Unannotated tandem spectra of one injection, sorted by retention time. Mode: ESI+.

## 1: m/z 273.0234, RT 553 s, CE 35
56.965 [156] 84.960 [133] 113.986 [69] 123.081 [68] 167.086 [266] 168.089 [186] 201.097 [101] 202.079 [81] 203.085 [154] 213.097 [297]
229.050 [118] 231.107 [91] 238.054 [1000] 273.023 [101]

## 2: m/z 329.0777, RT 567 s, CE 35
98.984 [604] 229.105 [471] 255.913 [469] 319.241 [489] 329.077 [1000]

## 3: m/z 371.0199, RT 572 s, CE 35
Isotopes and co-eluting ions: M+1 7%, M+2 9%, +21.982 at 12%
141.998 [42] 179.066 [121] 181.045 [41] 197.076 [1000] 205.045 [47] 215.087 [355] 223.056 [68] 249.035 [160] 267.045 [439] 285.056 [59]
293.025 [302] 311.035 [193] 337.014 [298] 355.025 [84]

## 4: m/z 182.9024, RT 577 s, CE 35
95.086 [114] 104.963 [44] 105.033 [53] 109.065 [45] 109.101 [57] 119.085 [169] 123.080 [303] 123.117 [45] 132.903 [75] 137.096 [154]
147.080 [83] 154.907 [549] 165.091 [82] 182.902 [1000]

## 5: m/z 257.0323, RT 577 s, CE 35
56.965 [400] 78.073 [272] 84.960 [359] 97.065 [320] 123.081 [454] 157.016 [335] 185.010 [302] 196.103 [268] 198.126 [337] 224.269 [261]
239.064 [1000]

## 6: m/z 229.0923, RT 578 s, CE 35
67.054 [516] 81.070 [891] 95.049 [630] 95.086 [718] 107.086 [508] 109.065 [642] 109.101 [866] 119.086 [870] 130.856 [570] 132.903 [708]
136.954 [1000] 144.063 [519] 147.117 [773] 214.053 [519]

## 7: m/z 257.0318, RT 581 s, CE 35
56.965 [614] 67.054 [342] 84.960 [1000] 95.086 [448] 123.080 [325] 179.002 [339] 197.012 [555] 221.117 [333] 225.080 [459] 239.063 [900]
243.090 [615]

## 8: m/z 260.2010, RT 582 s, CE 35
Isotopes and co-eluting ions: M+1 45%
55.926 [55] 58.065 [1000] 60.081 [118] 68.990 [58] 88.116 [62] 109.059 [56] 121.065 [407] 147.081 [160] 215.144 [70] 256.316 [68]
260.202 [119]

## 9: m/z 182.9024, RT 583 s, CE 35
93.070 [43] 95.086 [138] 104.963 [34] 105.034 [35] 109.065 [57] 109.101 [51] 119.086 [76] 123.080 [368] 123.117 [36] 132.902 [73]
137.096 [93] 154.907 [516] 165.091 [62] 182.902 [1000]

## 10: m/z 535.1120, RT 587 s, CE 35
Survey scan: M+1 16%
233.012 [70] 251.023 [262] 265.038 [56] 269.033 [244] 277.039 [37] 281.034 [49] 283.049 [54] 295.049 [46] 315.090 [118] 333.101 [367]
341.069 [52] 351.111 [176] 359.080 [1000] 377.091 [936]

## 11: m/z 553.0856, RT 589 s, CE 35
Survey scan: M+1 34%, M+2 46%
282.004 [81] 283.011 [121] 305.032 [79] 329.032 [114] 331.048 [406] 333.064 [71] 349.058 [558] 359.054 [1000] 359.079 [125] 361.069 [71]
363.113 [77] 377.053 [812] 377.091 [91] 395.064 [492]

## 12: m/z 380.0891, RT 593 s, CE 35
83.962 [112] 98.987 [109] 104.945 [106] 208.150 [123] 211.767 [136] 234.143 [148] 265.957 [142] 276.042 [1000] 304.075 [251] 309.317 [143]

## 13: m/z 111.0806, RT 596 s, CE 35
50.536 [1000] 54.343 [782] 54.645 [816] 55.277 [831] 55.406 [771] 58.198 [949] 58.962 [786] 59.801 [793] 88.355 [784] 97.811 [966]

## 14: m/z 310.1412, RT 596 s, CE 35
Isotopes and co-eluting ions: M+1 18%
75.998 [885] 98.958 [906] 162.883 [988] 211.894 [1000] 287.311 [986] 305.053 [1000]

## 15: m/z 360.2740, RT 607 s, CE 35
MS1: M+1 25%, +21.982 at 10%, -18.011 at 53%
61.360 [36] 65.366 [44] 80.658 [43] 85.028 [1000] 90.038 [36] 96.717 [34] 114.472 [38] 143.422 [46] 173.533 [52] 183.765 [39]
360.274 [597]

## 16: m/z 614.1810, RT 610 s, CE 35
495.147 [15] 496.154 [204] 541.153 [12] 555.168 [513] 556.170 [15] 572.150 [11] 614.181 [1000]

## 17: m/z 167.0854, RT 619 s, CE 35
138.954 [486] 139.112 [18] 149.023 [28] 149.096 [26] 149.132 [61] 150.954 [47] 152.062 [107] 152.969 [880] 165.070 [132] 167.086 [1000]

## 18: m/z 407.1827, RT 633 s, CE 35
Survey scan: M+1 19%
93.070 [14] 95.086 [16] 107.086 [16] 109.101 [20] 119.086 [10] 123.080 [19] 175.016 [10] 261.146 [10] 319.190 [11] 349.237 [9]
349.269 [14] 351.094 [21] 389.266 [18] 407.183 [1000]

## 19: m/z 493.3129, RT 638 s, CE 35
69.070 [19] 83.086 [15] 95.086 [18] 105.070 [32] 109.101 [18] 121.101 [12] 123.080 [26] 155.068 [15] 171.063 [14] 199.021 [12]
336.680 [11] 419.312 [15] 433.328 [24] 493.313 [1000]

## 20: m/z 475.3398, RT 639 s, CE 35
93.070 [40] 95.086 [51] 97.065 [35] 121.101 [69] 123.081 [37] 123.117 [39] 124.000 [41] 201.042 [49] 387.324 [104] 397.242 [43]
429.216 [102] 443.279 [38] 457.332 [37] 475.340 [1000]

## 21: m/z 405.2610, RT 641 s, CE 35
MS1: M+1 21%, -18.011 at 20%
69.070 [29] 81.070 [28] 83.011 [22] 93.070 [22] 95.086 [37] 95.972 [23] 107.086 [22] 109.102 [53] 123.081 [27] 127.038 [22]
149.024 [35] 190.815 [21] 307.987 [22] 405.262 [1000]

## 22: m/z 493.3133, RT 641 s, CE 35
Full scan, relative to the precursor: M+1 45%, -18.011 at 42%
85.065 [9] 95.085 [22] 97.065 [10] 109.101 [16] 121.101 [12] 123.080 [16] 155.068 [12] 171.063 [14] 202.066 [9] 237.079 [14]
259.011 [9] 337.313 [9] 393.909 [9] 493.313 [1000]

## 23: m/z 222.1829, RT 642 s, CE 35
58.905 [1000] 67.885 [884] 68.998 [841] 117.931 [934] 120.110 [965]

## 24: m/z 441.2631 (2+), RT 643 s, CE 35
121.065 [144] 123.080 [34] 133.086 [73] 165.091 [91] 197.078 [43] 247.205 [51] 291.232 [54] 295.152 [35] 315.180 [263] 395.229 [74]
409.264 [37] 441.264 [1000] 859.538 [473] 860.541 [253]

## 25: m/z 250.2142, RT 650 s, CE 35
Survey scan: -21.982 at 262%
55.054 [777] 56.965 [1000] 58.026 [636] 58.948 [685] 145.040 [698] 250.214 [768]

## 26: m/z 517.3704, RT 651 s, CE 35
71.086 [5] 123.080 [5] 184.073 [6] 318.791 [6] 471.795 [9] 517.371 [1000]

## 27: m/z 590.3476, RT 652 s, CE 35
89.060 [489] 95.086 [314] 104.107 [1000] 119.086 [847] 123.080 [303] 182.207 [280] 184.074 [418] 190.994 [292] 221.115 [406] 291.231 [320]
336.938 [284] 543.203 [302] 573.400 [424] 578.175 [366]

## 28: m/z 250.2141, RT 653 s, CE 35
57.044 [759] 69.070 [892] 84.960 [1000] 96.110 [789] 98.070 [744] 209.147 [738] 213.049 [874] 236.958 [918]

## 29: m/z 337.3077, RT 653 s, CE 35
60.081 [151] 67.054 [84] 81.070 [123] 83.086 [84] 95.085 [174] 109.101 [123] 155.052 [143] 218.904 [180] 305.245 [137] 308.900 [139]
337.307 [1000]

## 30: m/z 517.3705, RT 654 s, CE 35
85.028 [14] 95.086 [15] 105.863 [13] 110.996 [14] 123.080 [16] 133.101 [17] 184.073 [15] 271.869 [14] 318.792 [17] 321.312 [14]
333.349 [13] 471.794 [21] 501.090 [14] 517.372 [1000]

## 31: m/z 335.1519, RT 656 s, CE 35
60.081 [66] 131.000 [104] 140.984 [111] 143.000 [104] 149.023 [1000] 155.000 [108] 157.016 [86] 170.995 [206] 174.990 [150] 185.011 [141]
189.005 [175] 225.042 [178] 279.089 [67] 303.200 [132]

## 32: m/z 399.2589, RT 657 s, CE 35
69.070 [29] 81.070 [26] 83.086 [24] 84.960 [27] 95.086 [44] 123.042 [35] 133.035 [220] 143.019 [31] 157.029 [59] 161.030 [1000]
197.078 [27] 296.295 [434] 367.215 [61] 399.260 [194]

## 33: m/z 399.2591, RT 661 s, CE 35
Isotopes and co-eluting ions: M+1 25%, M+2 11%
85.014 [20] 115.024 [30] 131.019 [21] 133.035 [233] 143.019 [61] 161.030 [1000] 296.295 [24] 313.274 [27] 315.238 [27] 381.249 [20]
399.260 [242]

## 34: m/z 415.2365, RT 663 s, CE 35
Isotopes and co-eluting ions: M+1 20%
70.981 [30] 112.991 [31] 131.002 [42] 149.012 [43] 295.195 [108] 313.205 [1000] 327.221 [245] 331.216 [826] 345.231 [318] 359.247 [59]
369.231 [165] 387.242 [53] 401.257 [23] 415.237 [281]

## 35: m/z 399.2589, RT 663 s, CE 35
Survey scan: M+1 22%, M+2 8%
85.014 [23] 115.024 [28] 131.019 [25] 133.035 [214] 143.019 [59] 161.029 [1000] 313.274 [28] 315.238 [30] 333.249 [23] 399.259 [237]

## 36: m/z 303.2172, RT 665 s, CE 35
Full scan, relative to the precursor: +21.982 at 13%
59.049 [329] 60.081 [801] 70.997 [314] 71.086 [954] 81.070 [379] 84.960 [1000] 85.101 [431] 95.086 [425] 173.136 [344] 201.062 [285]
292.793 [299] 296.928 [264] 301.005 [290]

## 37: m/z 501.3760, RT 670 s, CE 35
91.027 [7] 97.101 [7] 123.080 [7] 133.101 [7] 285.926 [7] 337.284 [7] 361.274 [16] 459.248 [8] 497.738 [6] 501.376 [1000]

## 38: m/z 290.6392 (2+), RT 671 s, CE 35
104.107 [233] 147.983 [147] 157.537 [136] 163.007 [278] 165.022 [144] 165.994 [142] 181.017 [784] 183.033 [158] 184.073 [192] 199.028 [512]
244.979 [366] 262.990 [1000] 281.000 [249] 290.639 [262]

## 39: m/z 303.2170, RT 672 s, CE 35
60.081 [532] 67.054 [376] 84.960 [1000] 86.097 [642] 98.975 [368] 104.107 [718] 125.000 [570] 171.887 [347] 184.073 [575] 233.130 [341]
240.100 [921] 243.222 [317] 257.068 [413]

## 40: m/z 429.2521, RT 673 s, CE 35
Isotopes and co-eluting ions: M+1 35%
84.960 [48] 112.991 [40] 131.001 [52] 149.012 [51] 165.091 [51] 194.999 [41] 309.210 [108] 327.221 [1000] 327.243 [39] 341.236 [234]
345.231 [647] 359.246 [167] 383.247 [181] 429.253 [231]

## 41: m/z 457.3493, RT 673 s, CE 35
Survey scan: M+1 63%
81.070 [24] 92.977 [20] 104.107 [39] 123.041 [42] 129.905 [21] 137.057 [31] 176.989 [24] 197.078 [58] 311.146 [24] 363.786 [22]
379.234 [30] 425.240 [64] 425.292 [33] 457.350 [1000]

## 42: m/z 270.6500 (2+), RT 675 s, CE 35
84.960 [315] 95.086 [498] 104.107 [1000] 109.101 [364] 129.524 [475] 138.529 [343] 148.532 [333] 149.548 [571] 157.537 [604] 158.039 [406]
184.073 [687] 197.012 [300] 210.968 [292] 254.132 [944]

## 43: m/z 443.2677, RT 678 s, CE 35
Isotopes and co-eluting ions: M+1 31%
112.991 [40] 131.001 [47] 323.225 [1000] 341.236 [954] 355.251 [66] 359.246 [102] 397.262 [172] 443.267 [274]

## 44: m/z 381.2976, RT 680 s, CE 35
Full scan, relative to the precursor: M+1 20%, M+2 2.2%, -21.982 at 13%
381.189 [7] 381.240 [6] 381.297 [1000] 381.356 [7]

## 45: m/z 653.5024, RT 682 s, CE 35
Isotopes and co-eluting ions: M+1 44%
117.037 [84] 223.052 [27] 295.115 [28] 313.205 [101] 323.226 [111] 331.215 [68] 341.236 [1000] 355.252 [242] 359.246 [389] 373.262 [125]
387.278 [30] 397.262 [86] 621.310 [26] 653.502 [779]

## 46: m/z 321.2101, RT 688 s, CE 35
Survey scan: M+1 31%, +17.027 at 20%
60.081 [1000] 74.096 [848] 104.107 [494] 109.102 [453]

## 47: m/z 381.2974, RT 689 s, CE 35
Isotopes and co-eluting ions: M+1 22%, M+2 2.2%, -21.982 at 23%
381.240 [6] 381.297 [1000] 381.356 [7]

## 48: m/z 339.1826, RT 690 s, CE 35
60.081 [346] 67.054 [243] 69.070 [330] 75.026 [419] 81.070 [253] 93.037 [376] 95.086 [298] 109.102 [306] 123.042 [246] 133.101 [152]
170.995 [291] 189.006 [189] 209.079 [456] 339.179 [1000]

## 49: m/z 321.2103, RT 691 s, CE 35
60.081 [1000] 74.097 [337] 123.080 [508] 126.953 [361] 136.834 [426] 155.877 [331] 202.858 [350] 207.065 [453] 289.215 [308] 306.148 [305]

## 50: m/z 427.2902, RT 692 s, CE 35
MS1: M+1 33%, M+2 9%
115.024 [25] 133.035 [211] 143.019 [70] 161.029 [1000] 341.305 [24] 343.269 [27] 361.280 [25] 409.280 [20] 427.290 [312]

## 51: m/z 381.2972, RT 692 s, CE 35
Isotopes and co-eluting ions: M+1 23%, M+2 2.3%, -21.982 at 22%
381.240 [6] 381.297 [1000]

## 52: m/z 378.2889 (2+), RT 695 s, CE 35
95.086 [36] 112.028 [143] 131.002 [132] 149.012 [75] 223.049 [120] 245.158 [179] 245.660 [41] 323.226 [230] 324.229 [34] 341.236 [258]
341.304 [37] 342.239 [38] 378.289 [1000] 415.273 [82]

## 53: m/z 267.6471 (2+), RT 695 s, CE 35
86.096 [504] 95.086 [341] 104.107 [259] 120.519 [245] 125.000 [427] 129.524 [788] 138.530 [443] 148.532 [305] 157.537 [385] 184.073 [921]
240.099 [938] 267.647 [268] 295.195 [633] 313.205 [1000]

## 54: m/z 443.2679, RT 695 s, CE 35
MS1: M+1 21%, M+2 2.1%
131.002 [22] 149.012 [29] 323.226 [112] 341.236 [1000] 355.252 [269] 359.246 [374] 373.262 [137] 387.278 [40] 397.263 [148] 415.273 [31]
443.268 [258]

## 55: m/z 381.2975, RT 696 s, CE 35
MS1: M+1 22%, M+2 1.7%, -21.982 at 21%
381.189 [5] 381.239 [6] 381.297 [1000]

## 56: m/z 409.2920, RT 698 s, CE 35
83.086 [424] 86.097 [629] 95.086 [390] 104.107 [573] 123.042 [376] 125.000 [360] 184.074 [744] 240.099 [379] 313.168 [675] 313.206 [516]
331.179 [568] 343.196 [482] 377.286 [387] 409.290 [1000]

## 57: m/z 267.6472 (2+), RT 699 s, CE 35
86.096 [468] 125.000 [347] 129.524 [747] 138.529 [437] 140.895 [286] 148.532 [341] 157.537 [505] 158.906 [304] 176.916 [280] 184.073 [933]
206.927 [487] 240.099 [840] 295.194 [620] 313.205 [1000]

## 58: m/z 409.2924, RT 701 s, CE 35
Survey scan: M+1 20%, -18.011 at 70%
69.070 [110] 84.960 [101] 86.097 [118] 95.086 [132] 109.101 [114] 123.042 [98] 125.000 [104] 174.990 [103] 184.073 [191] 287.031 [85]
331.178 [151] 343.195 [81] 377.285 [103] 409.291 [1000]

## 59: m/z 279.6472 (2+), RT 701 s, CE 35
86.097 [69] 104.107 [131] 112.991 [65] 129.524 [121] 138.530 [59] 148.532 [112] 149.023 [1000] 150.027 [103] 157.537 [179] 184.073 [138]
240.099 [76] 270.642 [62] 279.647 [225] 319.194 [105]

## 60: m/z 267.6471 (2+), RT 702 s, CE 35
86.097 [454] 95.086 [408] 104.107 [450] 138.530 [855] 145.537 [641] 157.537 [442] 166.543 [566] 176.916 [504] 184.073 [1000] 194.927 [355]
224.937 [513] 240.099 [617] 313.205 [591] 331.216 [395]

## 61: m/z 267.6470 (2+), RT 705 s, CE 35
86.096 [380] 104.107 [789] 112.991 [230] 131.001 [309] 138.530 [811] 145.537 [634] 149.012 [202] 157.537 [694] 164.545 [519] 166.543 [880]
173.550 [604] 184.073 [1000] 267.647 [390] 276.652 [426]

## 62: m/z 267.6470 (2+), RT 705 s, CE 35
86.097 [253] 104.107 [508] 112.991 [324] 120.519 [279] 129.524 [678] 131.002 [223] 138.530 [378] 148.532 [689] 157.537 [1000] 184.073 [626]
258.642 [177] 267.647 [443] 276.653 [141] 313.205 [142]

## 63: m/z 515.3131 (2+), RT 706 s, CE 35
104.107 [721] 180.957 [31] 184.073 [34] 240.099 [38] 313.274 [68] 449.198 [44] 478.261 [38] 478.329 [160] 479.333 [31] 485.776 [71]
486.278 [31] 515.313 [1000] 534.286 [35] 926.518 [61]

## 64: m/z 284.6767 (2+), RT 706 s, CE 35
86.097 [180] 104.107 [382] 112.991 [252] 129.524 [406] 138.530 [196] 148.532 [418] 149.034 [224] 157.537 [601] 158.039 [314] 184.073 [432]
259.143 [202] 268.149 [1000] 268.650 [242] 277.154 [309]

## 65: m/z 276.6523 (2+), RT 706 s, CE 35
95.086 [230] 104.107 [1000] 140.543 [206] 141.044 [223] 141.542 [246] 149.023 [170] 149.548 [500] 150.049 [623] 150.547 [462] 157.537 [204]
184.073 [291] 256.024 [152] 267.647 [240] 281.082 [164]

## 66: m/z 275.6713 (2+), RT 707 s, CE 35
104.107 [626] 130.541 [102] 149.548 [143] 156.556 [112] 158.554 [1000] 159.055 [131] 165.562 [528] 166.063 [126] 172.570 [193] 239.017 [102]
242.064 [177] 277.669 [119] 280.080 [194] 298.090 [148]

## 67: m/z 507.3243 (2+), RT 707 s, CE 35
104.107 [744] 195.058 [77] 204.063 [59] 240.099 [68] 313.274 [72] 342.186 [48] 462.283 [94] 478.329 [329] 479.332 [63] 480.293 [106]
498.319 [88] 507.325 [1000] 518.309 [47] 910.540 [49]

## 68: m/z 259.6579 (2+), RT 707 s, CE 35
153.003 [105] 167.019 [182] 171.014 [154] 173.535 [151] 183.014 [366] 185.030 [723] 197.029 [301] 201.024 [346] 213.025 [163] 215.040 [1000]
216.040 [184] 227.040 [175] 231.035 [132] 245.050 [800]

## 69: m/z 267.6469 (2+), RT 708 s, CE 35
86.096 [378] 104.107 [790] 112.991 [335] 131.002 [271] 138.530 [754] 145.537 [638] 157.537 [763] 164.545 [407] 166.543 [846] 173.551 [554]
184.073 [1000] 267.647 [390] 276.652 [430] 283.661 [261]

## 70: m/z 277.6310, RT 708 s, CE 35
57.070 [1000] 60.081 [719] 67.054 [335] 69.943 [284] 84.960 [487] 99.044 [326] 104.107 [647] 149.023 [563] 149.033 [384] 149.811 [311]
187.062 [278] 244.297 [289]

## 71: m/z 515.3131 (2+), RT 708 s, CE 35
104.107 [728] 180.957 [28] 184.073 [34] 240.099 [35] 313.274 [70] 449.197 [45] 478.261 [39] 478.329 [171] 479.333 [30] 485.776 [77]
486.278 [35] 515.313 [1000] 534.286 [35] 926.518 [61]

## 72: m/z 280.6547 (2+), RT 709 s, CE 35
86.097 [306] 104.107 [574] 112.991 [318] 120.519 [183] 129.524 [563] 138.530 [294] 148.532 [723] 149.023 [214] 150.027 [201] 157.537 [1000]
184.073 [606] 271.650 [187] 280.655 [835] 321.210 [242]

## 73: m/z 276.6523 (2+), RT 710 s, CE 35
86.097 [183] 95.086 [214] 104.107 [1000] 140.543 [254] 141.044 [298] 149.548 [563] 150.049 [565] 150.547 [667] 157.537 [212] 184.073 [244]
256.024 [212] 267.647 [204] 281.081 [195] 314.030 [185]

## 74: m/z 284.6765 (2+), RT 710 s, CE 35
86.097 [185] 104.107 [417] 112.991 [259] 129.524 [351] 138.530 [236] 148.532 [462] 149.034 [220] 157.537 [549] 158.039 [289] 184.073 [443]
259.143 [178] 268.149 [1000] 268.650 [259] 277.154 [344]

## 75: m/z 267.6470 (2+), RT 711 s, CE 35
86.097 [194] 104.107 [414] 112.991 [275] 120.519 [148] 129.524 [571] 131.002 [172] 138.530 [371] 148.532 [530] 157.537 [1000] 184.073 [499]
258.642 [156] 267.647 [374] 276.653 [145] 313.205 [127]

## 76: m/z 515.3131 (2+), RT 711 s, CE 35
104.107 [711] 180.957 [30] 184.073 [35] 240.099 [35] 313.274 [68] 449.197 [45] 478.261 [41] 478.329 [168] 479.333 [30] 485.776 [80]
486.278 [31] 515.313 [1000] 534.287 [33] 926.519 [65]

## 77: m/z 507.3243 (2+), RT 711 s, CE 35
104.107 [717] 195.058 [56] 204.063 [58] 240.099 [67] 313.274 [67] 342.186 [56] 462.283 [76] 478.329 [325] 479.332 [62] 480.293 [109]
498.319 [89] 498.821 [50] 507.325 [1000] 518.309 [48]

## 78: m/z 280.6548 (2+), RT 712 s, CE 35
86.097 [245] 104.107 [481] 112.991 [283] 120.519 [197] 129.524 [507] 131.002 [181] 138.530 [302] 148.532 [653] 157.537 [1000] 184.073 [617]
240.100 [165] 271.650 [194] 280.655 [922] 321.210 [201]

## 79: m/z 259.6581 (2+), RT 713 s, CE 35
84.960 [177] 167.019 [285] 171.014 [159] 183.014 [294] 185.029 [842] 197.029 [310] 201.024 [280] 213.025 [186] 215.040 [1000] 216.039 [133]
227.041 [132] 231.035 [250] 245.050 [856] 246.051 [137]

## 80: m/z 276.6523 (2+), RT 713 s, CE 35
81.070 [140] 85.102 [156] 86.097 [148] 104.107 [1000] 141.044 [168] 141.543 [302] 148.532 [165] 149.024 [280] 149.549 [599] 150.050 [662]
150.548 [509] 173.534 [187] 184.073 [153] 267.648 [172]

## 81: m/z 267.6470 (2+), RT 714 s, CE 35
86.097 [202] 104.107 [464] 112.991 [296] 120.519 [246] 129.524 [599] 131.002 [199] 138.530 [358] 148.532 [685] 157.537 [1000] 184.073 [562]
258.641 [199] 267.647 [489] 276.652 [161] 313.205 [141]

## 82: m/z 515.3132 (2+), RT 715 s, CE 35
104.107 [755] 180.957 [31] 184.073 [40] 240.099 [40] 313.274 [77] 449.197 [49] 478.261 [38] 478.329 [175] 479.332 [30] 485.776 [80]
486.278 [33] 515.313 [1000] 534.286 [30] 926.519 [67]

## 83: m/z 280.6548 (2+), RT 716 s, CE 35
86.096 [243] 104.107 [521] 112.991 [327] 120.519 [182] 129.524 [509] 138.530 [328] 148.532 [750] 149.023 [218] 150.026 [200] 157.537 [1000]
184.073 [633] 240.099 [206] 280.655 [857] 321.210 [244]

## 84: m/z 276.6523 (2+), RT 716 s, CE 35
84.960 [376] 104.107 [1000] 140.544 [158] 141.045 [212] 148.532 [183] 149.023 [330] 149.548 [649] 150.049 [397] 150.547 [476] 158.554 [159]
159.055 [171] 184.073 [198] 267.647 [163] 281.081 [177]

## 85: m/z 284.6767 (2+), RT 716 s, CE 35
104.107 [392] 112.991 [224] 120.519 [165] 129.524 [393] 138.530 [263] 148.532 [450] 149.034 [286] 157.538 [653] 158.039 [321] 184.073 [429]
259.143 [204] 268.149 [1000] 268.650 [286] 277.154 [430]

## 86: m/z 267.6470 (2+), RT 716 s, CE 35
86.096 [455] 95.086 [255] 104.107 [880] 112.991 [262] 131.002 [279] 138.530 [980] 145.537 [755] 157.537 [773] 164.545 [316] 166.543 [991]
173.551 [657] 184.073 [1000] 267.647 [500] 276.652 [493]

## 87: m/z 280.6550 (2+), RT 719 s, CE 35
86.096 [255] 104.107 [428] 112.991 [296] 120.519 [227] 129.524 [591] 138.529 [344] 148.532 [746] 149.023 [414] 150.026 [356] 157.537 [1000]
184.073 [656] 202.895 [310] 220.906 [274] 280.655 [869]

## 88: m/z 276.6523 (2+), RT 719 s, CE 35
84.960 [604] 104.107 [1000] 109.101 [250] 123.080 [333] 149.023 [605] 149.548 [509] 150.049 [735] 150.547 [470] 157.537 [289] 158.014 [335]
158.996 [258] 172.976 [302] 173.537 [260] 185.048 [296]

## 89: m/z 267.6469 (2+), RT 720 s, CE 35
86.097 [203] 95.086 [196] 104.107 [459] 112.991 [244] 120.519 [228] 129.524 [655] 131.002 [236] 138.530 [337] 148.532 [684] 157.537 [1000]
184.073 [621] 206.927 [229] 258.642 [183] 267.647 [445]

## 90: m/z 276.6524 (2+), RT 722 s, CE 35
81.070 [269] 84.960 [1000] 95.085 [259] 104.107 [728] 123.080 [413] 129.525 [309] 149.023 [834] 150.049 [388] 158.014 [294] 172.976 [368]
199.027 [406] 235.169 [305] 245.033 [511] 260.151 [433]

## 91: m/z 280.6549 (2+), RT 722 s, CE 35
86.096 [309] 104.107 [661] 112.991 [324] 129.524 [641] 138.530 [355] 148.532 [842] 149.023 [883] 150.026 [846] 157.537 [1000] 184.073 [765]
202.895 [460] 220.906 [627] 234.923 [322] 280.655 [697]

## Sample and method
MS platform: Thermo Orbitrap ID-X tribrid
Sample: run type: pooled QC; material: Blood (plasma); chromatography: Reversed phase; Thermo Accucore C18 (100 2.1mm, 2.6um)
Dataset: Metabolomics of COVID patients
